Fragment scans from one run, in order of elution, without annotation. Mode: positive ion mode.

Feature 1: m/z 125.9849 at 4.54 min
58.0644 (711), 60.0545 (942), 82.9957 (979), 84.9591 (545), 85.0517 (325), 86.0587 (606), 86.0940 (327), 88.0745 (191), 106.9634 (97), 120.9723 (999)

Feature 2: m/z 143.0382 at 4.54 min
56.9648 (284), 60.9862 (999), 61.0078 (145), 78.9975 (107), 79.0195 (75), 84.9596 (116), 88.9924 (108), 102.0136 (200), 105.0702 (81), 120.0242 (59)

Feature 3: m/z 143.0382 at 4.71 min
56.9641 (220), 60.9864 (999), 61.0081 (106), 62.9280 (92), 64.9254 (71), 70.0128 (93), 84.9601 (68), 88.9922 (120), 102.0134 (472), 117.0697 (45)

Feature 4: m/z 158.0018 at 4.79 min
56.9658 (245), 61.0275 (159), 72.0808 (254), 84.9591 (469), 97.9685 (511), 102.0129 (545), 120.0235 (999), 121.0497 (784), 133.0771 (164), 147.0648 (186)

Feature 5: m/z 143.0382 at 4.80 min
56.9641 (128), 60.9863 (999), 61.0066 (70), 70.0119 (70), 78.9968 (238), 79.0179 (144), 84.9592 (46), 88.9931 (184), 102.0130 (404)

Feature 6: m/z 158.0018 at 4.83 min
56.9660 (449), 72.9858 (512), 82.0605 (231), 84.9593 (999), 94.0408 (340), 100.0746 (243), 102.0120 (620), 102.9722 (258), 121.0508 (999), 138.0353 (520)

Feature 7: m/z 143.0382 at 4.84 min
56.9644 (194), 60.9863 (999), 61.0074 (62), 62.9296 (47), 70.0122 (84), 78.9973 (122), 84.9607 (84), 88.9924 (113), 102.0129 (305)

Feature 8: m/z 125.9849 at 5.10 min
57.0688 (645), 58.0642 (345), 70.9902 (317), 74.9975 (308), 85.0264 (323), 86.0074 (594), 86.0941 (999), 92.0519 (330), 98.9844 (465), 112.0998 (308)

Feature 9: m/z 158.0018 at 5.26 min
56.0486 (180), 59.0058 (576), 72.0807 (136), 72.9845 (130), 84.9589 (598), 98.0618 (40), 98.9848 (57), 102.0134 (579), 116.9758 (433), 121.0497 (999)

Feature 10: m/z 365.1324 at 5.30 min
127.1083 (72), 150.9842 (40), 163.1462 (105), 185.1163 (65), 189.0745 (161), 220.8568 (50), 258.0969 (36), 266.8835 (72), 349.1310 (57), 365.1344 (999)

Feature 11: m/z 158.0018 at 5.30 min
72.9874 (176), 76.9316 (204), 84.9593 (948), 97.9694 (345), 102.0132 (999), 105.0309 (242), 106.9920 (256), 120.0235 (214), 121.0501 (990), 145.0630 (346)

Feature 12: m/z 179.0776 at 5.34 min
55.9337 (77), 56.9424 (241), 56.9643 (537), 80.9734 (84), 96.0777 (69), 97.9687 (538), 98.9845 (999), 126.9673 (94), 127.0157 (97), 164.0707 (75)

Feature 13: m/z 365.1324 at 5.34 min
74.0964 (561), 127.0161 (147), 224.8870 (148), 283.9251 (88), 284.8927 (405), 324.3246 (162), 324.3633 (66), 327.1554 (67), 327.2288 (139), 365.1363 (999)

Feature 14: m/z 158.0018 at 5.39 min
56.9405 (224), 77.0195 (203), 80.9739 (231), 84.9596 (952), 88.9819 (198), 94.0409 (295), 97.9692 (194), 102.0133 (999), 103.0075 (519), 121.0519 (605)

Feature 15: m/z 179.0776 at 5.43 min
56.9422 (169), 56.9644 (566), 97.9691 (247), 98.9610 (82), 98.9843 (999), 121.0644 (111), 126.9677 (62), 136.0767 (48), 162.0911 (56)

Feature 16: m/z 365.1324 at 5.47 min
57.0677 (43), 74.0960 (141), 90.9754 (62), 138.0513 (57), 183.0858 (68), 234.0751 (48), 267.9007 (49), 274.9050 (46), 324.0968 (53), 365.1347 (999)

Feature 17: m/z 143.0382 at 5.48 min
56.9637 (273), 60.9861 (999), 70.0122 (69), 78.9973 (124), 79.0182 (60), 84.9587 (61), 88.9932 (49), 102.0120 (369), 120.0227 (118), 130.0763 (44)

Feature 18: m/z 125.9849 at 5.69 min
56.0485 (519), 69.0695 (656), 80.0582 (788), 85.0769 (393), 86.0041 (751), 86.0618 (922), 86.0970 (565), 98.9846 (999), 109.0391 (820), 112.1109 (618)

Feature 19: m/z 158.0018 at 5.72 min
56.9422 (324), 72.0794 (376), 84.9591 (923), 91.0573 (758), 94.0407 (398), 97.9693 (349), 102.0128 (999), 116.9756 (269), 120.0233 (355), 121.0482 (242)

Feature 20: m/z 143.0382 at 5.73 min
56.9640 (188), 60.9863 (999), 62.9289 (45), 62.9816 (51), 70.0124 (66), 78.9971 (163), 84.9598 (93), 88.9920 (98), 102.0134 (455), 104.0095 (51)

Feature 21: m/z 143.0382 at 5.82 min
56.9639 (470), 60.9867 (999), 61.0070 (248), 70.0129 (126), 78.9977 (99), 84.9591 (176), 88.0241 (171), 88.9924 (160), 102.0131 (615), 105.0694 (75)

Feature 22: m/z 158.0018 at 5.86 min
55.9324 (129), 58.9606 (87), 63.0009 (172), 75.0034 (123), 78.9462 (97), 84.9602 (163), 91.0546 (105), 102.0121 (501), 103.0072 (79), 121.0517 (999)

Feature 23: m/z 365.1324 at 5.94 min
71.0485 (79), 74.0963 (163), 81.0427 (76), 122.0235 (98), 155.0419 (78), 235.1201 (81), 250.0955 (73), 308.1676 (67), 325.1562 (182), 365.1346 (999)

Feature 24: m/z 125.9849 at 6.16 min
56.9632 (197), 58.0668 (230), 70.0644 (999), 77.0019 (314), 85.0483 (149), 86.9073 (628), 87.0064 (156), 87.0653 (141), 88.0745 (184), 122.9648 (444)

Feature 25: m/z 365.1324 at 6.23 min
74.0960 (88), 144.0323 (42), 156.0507 (57), 224.8251 (97), 231.1101 (73), 243.0995 (81), 244.1007 (56), 280.9041 (77), 324.8631 (41), 365.1346 (999)

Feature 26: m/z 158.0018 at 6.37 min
56.9424 (535), 58.9605 (333), 72.0808 (365), 72.9875 (402), 78.9961 (199), 84.9592 (639), 102.0138 (979), 121.0521 (999), 129.0683 (200), 144.0573 (137)

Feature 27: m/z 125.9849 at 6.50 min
58.0642 (520), 66.0410 (251), 67.0181 (283), 70.0641 (201), 84.0567 (185), 84.9591 (99), 85.0062 (75), 85.0511 (999), 111.9675 (128), 120.9682 (290)

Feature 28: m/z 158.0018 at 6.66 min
56.9425 (121), 63.0010 (108), 72.9849 (203), 84.9592 (89), 86.0170 (174), 98.9870 (204), 100.9305 (178), 102.0150 (215), 121.0515 (999), 131.0475 (442)

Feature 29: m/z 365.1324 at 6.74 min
74.0959 (129), 88.0746 (103), 137.0466 (116), 168.1023 (129), 185.0609 (109), 185.1105 (103), 240.0322 (242), 244.8383 (106), 266.8835 (203), 365.1364 (999)

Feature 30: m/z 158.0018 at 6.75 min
56.9424 (123), 76.9347 (298), 84.9609 (183), 87.0429 (112), 97.9695 (242), 98.9814 (134), 102.0135 (920), 119.0879 (110), 120.0237 (260), 121.0508 (999)

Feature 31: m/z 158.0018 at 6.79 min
56.9415 (238), 72.9873 (430), 84.9592 (511), 97.9694 (234), 98.9851 (235), 102.0134 (400), 114.0486 (581), 120.0236 (199), 121.0508 (999), 132.0782 (176)

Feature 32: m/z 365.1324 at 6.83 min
74.0962 (85), 75.0993 (115), 81.0469 (74), 159.0794 (143), 190.1530 (82), 197.1882 (92), 254.9412 (89), 309.0363 (87), 338.8101 (125), 365.1347 (999)

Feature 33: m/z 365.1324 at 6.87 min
74.0961 (174), 127.0131 (101), 145.0047 (97), 155.0462 (155), 185.0418 (147), 237.0528 (105), 239.0268 (146), 243.1008 (156), 323.1207 (82), 365.1370 (999)

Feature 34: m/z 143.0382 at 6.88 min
56.9650 (203), 60.9860 (999), 61.9898 (53), 62.9817 (57), 64.9268 (88), 78.9953 (85), 84.9589 (98), 88.9930 (245), 102.0135 (425), 105.9542 (63)

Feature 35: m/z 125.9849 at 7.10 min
58.0642 (623), 69.0208 (405), 77.9996 (999), 86.0170 (448), 86.0619 (344), 88.0755 (623), 111.9655 (534), 112.1000 (275), 120.9683 (299), 121.9666 (439)

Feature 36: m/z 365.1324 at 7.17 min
74.0962 (100), 155.0495 (127), 183.0786 (121), 185.1117 (82), 229.8918 (126), 242.8946 (80), 268.8807 (72), 324.3587 (107), 328.0609 (125), 365.1353 (999)

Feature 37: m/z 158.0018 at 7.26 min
56.9415 (431), 56.9653 (578), 58.0642 (292), 84.9592 (999), 97.9701 (450), 98.9840 (131), 102.0132 (903), 113.0909 (142), 114.1294 (270), 121.0504 (964)

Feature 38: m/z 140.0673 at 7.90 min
56.9640 (319), 60.9857 (468), 61.0085 (94), 70.0130 (135), 78.9978 (70), 79.0168 (76), 80.9736 (414), 88.9924 (162), 98.9847 (999), 102.0131 (441)

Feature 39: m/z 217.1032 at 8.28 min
98.1047 (406), 116.9756 (233), 122.0585 (258), 124.0713 (250), 159.0488 (275), 174.0887 (395), 176.0102 (238), 190.1604 (268), 199.1458 (433), 217.1060 (999)

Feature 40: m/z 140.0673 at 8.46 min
56.9638 (495), 60.9862 (697), 61.0067 (149), 70.0129 (165), 79.0168 (95), 80.9736 (308), 88.9923 (119), 96.0768 (211), 98.9846 (999), 102.0133 (257)

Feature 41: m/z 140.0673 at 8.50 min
56.9640 (602), 60.9865 (712), 61.0073 (256), 70.0121 (71), 80.9738 (313), 88.0227 (75), 96.0771 (306), 97.0082 (79), 98.9846 (999), 102.0133 (338)

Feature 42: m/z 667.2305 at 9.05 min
186.9240 (38), 367.0194 (35), 425.1111 (49), 450.0960 (88), 456.7964 (35), 467.1192 (42), 534.1370 (44), 551.1461 (74), 649.2315 (37), 667.2392 (999)

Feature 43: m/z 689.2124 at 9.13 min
290.1812 (69), 356.0274 (39), 389.0067 (33), 417.0805 (40), 529.9717 (32), 543.1283 (50), 571.6384 (32), 573.1209 (40), 589.1176 (45), 689.2194 (999)

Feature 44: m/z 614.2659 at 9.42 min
239.0483 (17), 253.0620 (18), 314.0537 (23), 315.0633 (21), 414.1562 (75), 496.1606 (79), 497.1637 (28), 596.2601 (21), 597.2514 (18), 614.2719 (999)

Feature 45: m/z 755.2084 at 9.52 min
571.7737 (64), 687.2296 (999), 688.2311 (533), 689.2365 (608), 690.2429 (373), 691.2396 (359), 709.2144 (58), 711.2208 (97), 713.2343 (56), 755.2150 (403)

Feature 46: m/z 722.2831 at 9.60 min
204.1103 (19), 307.0340 (20), 321.0486 (22), 434.0951 (22), 459.1559 (21), 463.1637 (24), 536.1564 (52), 588.2288 (20), 704.2736 (29), 722.2906 (999)

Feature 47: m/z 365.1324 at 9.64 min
84.0788 (108), 99.0983 (130), 105.0344 (154), 254.0880 (193), 261.1344 (135), 268.1439 (172), 280.0984 (237), 291.1595 (138), 321.1293 (105), 365.1354 (999)

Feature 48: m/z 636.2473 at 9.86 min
185.9860 (8), 242.9848 (11), 266.0093 (10), 317.0572 (9), 321.0512 (25), 331.0975 (9), 361.0373 (8), 392.2316 (12), 536.1548 (18), 636.2537 (999)

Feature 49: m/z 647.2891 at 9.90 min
107.9639 (7), 332.1869 (10), 361.1439 (7), 444.0900 (8), 550.2803 (8), 576.2877 (7), 629.2183 (8), 629.2791 (8), 632.3005 (9), 647.2943 (999)

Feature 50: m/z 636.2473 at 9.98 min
249.1213 (9), 287.1027 (8), 307.1612 (8), 321.0498 (8), 337.0441 (10), 518.9756 (8), 528.2290 (7), 536.1577 (17), 537.1583 (14), 636.2541 (999)

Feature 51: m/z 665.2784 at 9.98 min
491.9567 (13), 516.1446 (8), 552.3405 (9), 582.0884 (15), 599.1183 (29), 599.2759 (13), 620.2549 (9), 622.2603 (16), 650.8260 (10), 665.2849 (999)

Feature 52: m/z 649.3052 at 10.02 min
350.1197 (8), 353.0168 (5), 416.1843 (6), 503.1684 (8), 504.2771 (6), 552.1219 (5), 603.2974 (8), 606.1409 (13), 631.2990 (7), 649.3105 (999)

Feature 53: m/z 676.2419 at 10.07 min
118.0860 (68), 373.1108 (8), 561.3605 (171), 562.3636 (35), 676.2487 (999)

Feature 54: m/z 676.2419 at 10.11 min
118.0860 (101), 243.1326 (52), 319.2327 (15), 335.0679 (14), 363.0636 (13), 415.1378 (19), 560.3723 (13), 561.3602 (271), 562.3629 (68), 676.2489 (999)

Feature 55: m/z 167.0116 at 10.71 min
56.9659 (93), 84.9595 (999), 87.0432 (81), 87.9422 (81), 88.9820 (249), 92.0484 (110), 98.9845 (202), 127.0387 (257), 129.0174 (117), 130.1623 (93)

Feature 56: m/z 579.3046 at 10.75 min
173.1179 (21), 279.1799 (21), 308.1373 (22), 323.2076 (24), 432.1519 (19), 479.2966 (29), 539.1614 (40), 549.1316 (18), 564.1924 (35), 579.3104 (999)

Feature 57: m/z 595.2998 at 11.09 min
140.0695 (28), 154.0875 (24), 179.1138 (23), 267.1325 (26), 296.1750 (25), 336.2123 (41), 396.2029 (34), 492.0082 (39), 535.3171 (41), 595.3076 (999)

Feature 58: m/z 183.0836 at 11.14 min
56.9422 (149), 60.9588 (61), 84.9596 (336), 85.9630 (74), 97.9693 (143), 98.9849 (999), 101.9470 (44), 113.9643 (47)

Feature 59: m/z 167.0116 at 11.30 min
84.9595 (999), 88.9818 (211), 95.0222 (112), 98.9856 (159), 110.0091 (91), 127.0418 (167), 128.0268 (68), 134.0598 (71), 137.1066 (65), 140.1460 (71)

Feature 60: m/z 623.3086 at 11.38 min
323.0893 (10), 353.1274 (10), 423.1913 (24), 424.1927 (7), 451.1892 (7), 451.2211 (9), 479.2153 (17), 480.2166 (11), 550.2582 (10), 623.3154 (999)

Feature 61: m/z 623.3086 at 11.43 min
197.0965 (19), 283.1284 (17), 365.2156 (72), 366.1312 (18), 380.1473 (20), 423.1885 (26), 467.2056 (23), 483.2450 (34), 605.2942 (27), 623.3152 (999)

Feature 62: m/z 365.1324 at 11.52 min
85.0993 (130), 89.0569 (150), 159.0313 (122), 174.0792 (119), 180.0865 (222), 196.1443 (124), 239.1068 (204), 243.0985 (204), 301.0868 (118), 365.1359 (999)

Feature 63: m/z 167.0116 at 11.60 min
56.9632 (113), 67.9342 (196), 84.9599 (999), 85.9625 (161), 86.0177 (124), 88.9819 (194), 108.9602 (140), 127.0392 (159), 128.0402 (190), 141.0378 (156)

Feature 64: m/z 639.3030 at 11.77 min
239.0703 (36), 241.0840 (7), 295.0970 (8), 421.1755 (11), 422.1587 (9), 439.1864 (36), 539.2910 (10), 566.2518 (9), 592.2986 (13), 639.3104 (999)

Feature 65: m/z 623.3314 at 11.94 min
205.0945 (31), 261.0829 (47), 344.8745 (19), 351.2000 (45), 371.0363 (26), 405.2097 (23), 469.1647 (20), 523.3182 (39), 619.2948 (20), 623.3391 (999)

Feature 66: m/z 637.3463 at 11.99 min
179.1136 (38), 222.0397 (61), 323.2041 (59), 364.1892 (47), 397.2449 (60), 423.2173 (46), 508.0175 (36), 619.3465 (40), 622.3408 (143), 637.3525 (999)

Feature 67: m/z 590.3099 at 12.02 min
122.0604 (6), 221.1271 (6), 308.1939 (12), 389.2165 (10), 407.2263 (6), 417.2044 (6), 489.2281 (6), 590.3160 (999)

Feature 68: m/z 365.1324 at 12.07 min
83.0846 (104), 88.0381 (101), 154.0873 (59), 155.0450 (67), 185.9836 (61), 198.8908 (97), 212.1472 (47), 216.9748 (47), 286.0356 (47), 365.1353 (999)

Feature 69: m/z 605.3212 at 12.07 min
133.0866 (154), 175.0950 (32), 421.0359 (35), 432.2093 (30), 434.8256 (34), 447.2205 (76), 528.2779 (30), 590.3154 (507), 591.3172 (85), 605.3263 (999)

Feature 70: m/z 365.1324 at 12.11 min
70.0642 (84), 74.0969 (113), 115.0507 (120), 127.0149 (85), 146.0616 (198), 163.0771 (133), 226.8715 (77), 243.0996 (108), 282.9584 (101), 365.1352 (999)

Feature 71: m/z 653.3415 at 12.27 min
106.0610 (13), 133.0878 (25), 196.0730 (13), 337.1342 (24), 371.1108 (14), 437.2398 (71), 466.0561 (21), 638.3362 (53), 639.3368 (27), 653.3480 (999)

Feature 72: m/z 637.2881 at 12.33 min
84.0815 (72), 186.0922 (47), 239.0704 (104), 324.0094 (49), 324.1862 (42), 399.8574 (34), 437.1751 (52), 437.2381 (68), 622.2841 (79), 637.2953 (999)

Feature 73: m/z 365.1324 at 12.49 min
74.0961 (96), 183.0769 (97), 216.1389 (69), 227.8723 (74), 237.1045 (71), 239.0634 (70), 265.0399 (137), 310.9342 (74), 348.1477 (119), 365.1353 (999)

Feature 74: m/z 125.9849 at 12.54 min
57.0681 (999), 58.0642 (854), 70.0498 (369), 81.0667 (487), 85.0515 (530), 86.0042 (885), 86.0969 (667), 92.0493 (765), 93.0459 (859), 111.0903 (551)

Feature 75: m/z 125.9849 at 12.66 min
56.0486 (214), 57.0684 (999), 58.0642 (295), 59.0668 (367), 60.0554 (139), 74.0980 (82), 85.0468 (90), 86.0972 (437), 88.0772 (144)

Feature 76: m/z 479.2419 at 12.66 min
176.0643 (42), 208.0960 (53), 208.1214 (52), 283.1273 (47), 286.1242 (35), 368.8499 (42), 405.2077 (44), 412.0221 (39), 451.1401 (45), 479.2469 (999)

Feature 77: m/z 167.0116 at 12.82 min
69.0436 (52), 77.0377 (59), 84.9597 (999), 85.9461 (131), 88.9817 (253), 98.9846 (199), 123.0913 (59), 128.0258 (153), 130.0084 (46), 141.1019 (101)

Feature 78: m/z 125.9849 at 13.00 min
68.0249 (250), 70.0526 (431), 74.0944 (447), 84.9144 (402), 84.9592 (516), 85.0833 (250), 86.0976 (999), 88.1131 (451), 109.0251 (271), 111.9682 (277)

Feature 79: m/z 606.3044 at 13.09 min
123.0404 (75), 231.1155 (23), 247.0388 (28), 254.8053 (21), 355.0657 (22), 409.9743 (26), 421.9688 (25), 491.2752 (56), 495.2740 (19), 606.3099 (999)

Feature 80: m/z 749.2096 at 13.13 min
208.1159 (30), 499.2985 (37), 569.3028 (41), 588.3152 (27), 683.1865 (27), 731.2067 (67), 732.2050 (36), 733.2070 (66), 734.2039 (56), 749.2156 (999)

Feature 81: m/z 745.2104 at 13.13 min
516.1172 (45), 533.2847 (43), 569.3051 (52), 587.3167 (45), 589.1337 (35), 595.1236 (51), 686.2090 (39), 711.1900 (45), 730.2017 (55), 745.2175 (999)

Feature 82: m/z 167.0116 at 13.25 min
65.0364 (55), 66.0186 (165), 67.9343 (65), 84.9595 (999), 86.9408 (167), 88.9816 (287), 92.0481 (218), 102.9670 (105), 128.0260 (306), 149.1168 (65)

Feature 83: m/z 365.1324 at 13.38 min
74.0963 (126), 84.9602 (109), 98.0946 (91), 112.1220 (96), 121.0993 (77), 200.8851 (129), 281.1140 (179), 305.0988 (72), 322.1393 (97), 365.1339 (999)

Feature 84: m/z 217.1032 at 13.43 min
78.9962 (380), 96.9598 (999), 110.0597 (596), 124.9661 (497), 130.0677 (504), 132.0900 (420), 145.0984 (488), 148.0895 (941), 202.1556 (538), 217.1067 (828)

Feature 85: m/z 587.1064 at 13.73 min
123.9406 (81), 166.0515 (97), 231.1117 (131), 368.8756 (111), 389.0151 (151), 391.0148 (111), 392.0128 (155), 393.0119 (123), 425.1909 (82), 587.1120 (999)

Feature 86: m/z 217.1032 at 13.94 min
59.0482 (112), 96.9597 (547), 109.0649 (119), 124.9663 (219), 131.0713 (136), 171.0652 (216), 186.9512 (130), 202.1209 (116), 203.0707 (301), 217.1036 (999)

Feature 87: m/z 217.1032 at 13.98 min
96.9614 (484), 106.9743 (249), 116.9765 (338), 124.9663 (512), 125.0241 (306), 151.0500 (260), 161.0956 (502), 179.9895 (392), 205.1216 (633), 217.1042 (999)

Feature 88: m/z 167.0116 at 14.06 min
60.9854 (122), 67.0194 (53), 84.9598 (999), 88.9531 (80), 88.9823 (302), 92.0496 (54), 98.9841 (62), 128.0266 (273), 128.1275 (82), 129.0289 (120)

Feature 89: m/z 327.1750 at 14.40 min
111.0785 (21), 124.9906 (301), 141.0224 (53), 143.0014 (38), 211.0648 (133), 227.1195 (39), 229.0782 (35), 241.0772 (61), 311.1423 (42), 327.1789 (999)

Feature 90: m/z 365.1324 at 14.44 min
74.0974 (64), 84.9602 (92), 88.0746 (152), 141.0199 (107), 164.0706 (77), 211.0667 (142), 224.8811 (118), 243.8820 (142), 277.2038 (143), 365.1355 (999)

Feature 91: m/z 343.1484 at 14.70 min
89.0584 (866), 105.0335 (999), 132.0782 (515), 133.0849 (261), 163.0783 (393), 221.0595 (291), 229.1055 (313), 232.0565 (353), 287.1467 (288), 289.1199 (407)

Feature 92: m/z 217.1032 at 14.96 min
124.9663 (87), 130.0086 (182), 160.0773 (95), 162.0930 (117), 163.0762 (93), 176.0707 (117), 189.1032 (828), 190.1073 (89), 205.1220 (90), 217.0995 (999)

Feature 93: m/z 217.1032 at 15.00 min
55.9344 (139), 135.0824 (125), 138.9657 (174), 148.0754 (196), 160.0749 (120), 174.0934 (117), 176.0704 (300), 189.1026 (856), 190.1053 (247), 217.1003 (999)

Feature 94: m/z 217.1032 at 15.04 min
84.9595 (221), 124.9664 (192), 130.0063 (331), 138.9657 (216), 158.0011 (264), 177.1301 (207), 189.1028 (358), 191.0815 (194), 205.1247 (256), 217.1032 (999)

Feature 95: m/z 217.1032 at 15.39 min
55.9348 (198), 71.0864 (175), 96.9600 (473), 102.0518 (154), 107.9432 (228), 114.9725 (172), 147.0808 (196), 189.0793 (206), 205.1249 (357), 217.1042 (999)

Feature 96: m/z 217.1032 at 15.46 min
55.9348 (173), 96.9600 (285), 98.9881 (104), 110.0567 (186), 145.1004 (156), 149.0957 (308), 188.0350 (166), 192.1096 (112), 205.1244 (161), 217.1040 (999)

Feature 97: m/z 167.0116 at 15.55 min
66.0186 (127), 84.9595 (999), 88.9816 (234), 92.0470 (313), 93.0557 (183), 98.9839 (333), 127.0708 (203), 128.0257 (462), 155.1184 (142), 157.0586 (147)

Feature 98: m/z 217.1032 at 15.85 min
86.0170 (126), 96.9593 (782), 124.9665 (367), 138.9626 (118), 145.1046 (177), 151.0734 (264), 174.1020 (156), 187.1113 (197), 204.0768 (202), 217.1033 (999)

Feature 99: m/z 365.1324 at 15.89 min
90.9783 (175), 94.0642 (117), 100.0745 (75), 143.0881 (65), 157.1093 (112), 161.1307 (73), 235.1245 (79), 294.9860 (95), 353.1349 (75), 365.1367 (999)

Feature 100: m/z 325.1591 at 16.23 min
112.0480 (140), 163.0764 (103), 190.1597 (132), 202.9374 (104), 209.0603 (126), 209.1205 (155), 235.1508 (93), 282.2148 (93), 311.1423 (101), 325.1617 (999)

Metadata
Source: Streptomyces sp.
Material: culture broth
Medium: GYM
Extract: XAD resin adsorption
Strain: CBMAI 2043
Title: Endophytic Streptomyces sp. CBMAI 2043
